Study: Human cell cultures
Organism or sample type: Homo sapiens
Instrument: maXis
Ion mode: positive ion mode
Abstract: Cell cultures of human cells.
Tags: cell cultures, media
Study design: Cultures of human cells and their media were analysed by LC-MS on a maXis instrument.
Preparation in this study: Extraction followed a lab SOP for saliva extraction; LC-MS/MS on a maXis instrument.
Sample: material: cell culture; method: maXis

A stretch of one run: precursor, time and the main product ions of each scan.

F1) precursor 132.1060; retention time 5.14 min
MINOR: [86.102]
MAJOR: [112.019, 113.963, 120.032]
DOMINANT: [132.103]

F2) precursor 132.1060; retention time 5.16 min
MINOR: [86.099, 113.967, 116.974]
MAJOR: [87.047, 115.967]
DOMINANT: [132.103]

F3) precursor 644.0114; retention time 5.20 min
TRACE: [403.735]
MINOR: [250.002, 337.856, 360.726, 520.979, 592.594]
MAJOR: [222.981, 365.708, 365.906, 414.988, 453.993, 528.732, 590.622, 606.317, 610.326, 615.059]
DOMINANT: [644.010]

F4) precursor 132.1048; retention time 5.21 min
TRACE: [89.002]
MINOR: [86.034, 87.107, 111.023, 113.968, 115.962, 116.969]
MAJOR: [86.099]
DOMINANT: [132.105]

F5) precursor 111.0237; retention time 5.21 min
MINOR: [100.077, 101.069]
MAJOR: [101.093]
DOMINANT: [88.005, 97.011, 98.006, 100.899, 101.949, 103.090]

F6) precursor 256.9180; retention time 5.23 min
MINOR: [115.966, 117.964, 135.046, 156.989, 192.945, 193.973, 196.939, 207.874, 215.927, 216.891, 220.116, 220.144, 220.210, 234.931, 235.869, 239.122, 243.904, 247.911, 251.890, 252.914]
MAJOR: [116.976, 133.970, 176.100, 210.895, 246.895, 251.916, 252.876]
DOMINANT: [233.902]

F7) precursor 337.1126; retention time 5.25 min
MAJOR: [168.072]
DOMINANT: [189.114, 200.856, 205.193, 258.859, 270.185, 278.192, 335.223]

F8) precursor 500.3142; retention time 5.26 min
MINOR: [163.143, 177.127, 183.064, 208.067, 215.177, 222.082, 223.157, 230.205, 253.181, 265.191, 307.706, 315.143, 339.255, 354.186, 418.153, 418.846, 450.755, 452.295, 459.764, 465.281, 466.298, 467.453, 473.836, 482.293, 482.345, 483.297, 498.394]
DOMINANT: [464.284]

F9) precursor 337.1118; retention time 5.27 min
MAJOR: [111.051, 177.223]
DOMINANT: [101.059, 115.077, 176.062, 275.229, 292.857]

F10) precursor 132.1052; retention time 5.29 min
TRACE: [88.004, 92.989, 114.003, 114.843, 115.962]
MINOR: [79.054, 86.099, 111.019, 113.964]
DOMINANT: [132.104]

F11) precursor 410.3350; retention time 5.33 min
TRACE: [150.134, 357.715]
MINOR: [119.082, 155.139, 165.092, 225.145, 230.190, 256.807, 275.208, 310.090, 321.272, 336.940, 337.245, 339.275, 358.068, 358.282, 358.380, 371.175]
MAJOR: [101.064, 222.168]
DOMINANT: [357.275]

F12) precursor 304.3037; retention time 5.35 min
MINOR: [207.880, 212.236, 213.235, 217.895, 220.884, 230.862, 233.900, 234.875, 256.882]
MAJOR: [91.054, 131.930, 288.168]
DOMINANT: [304.305]
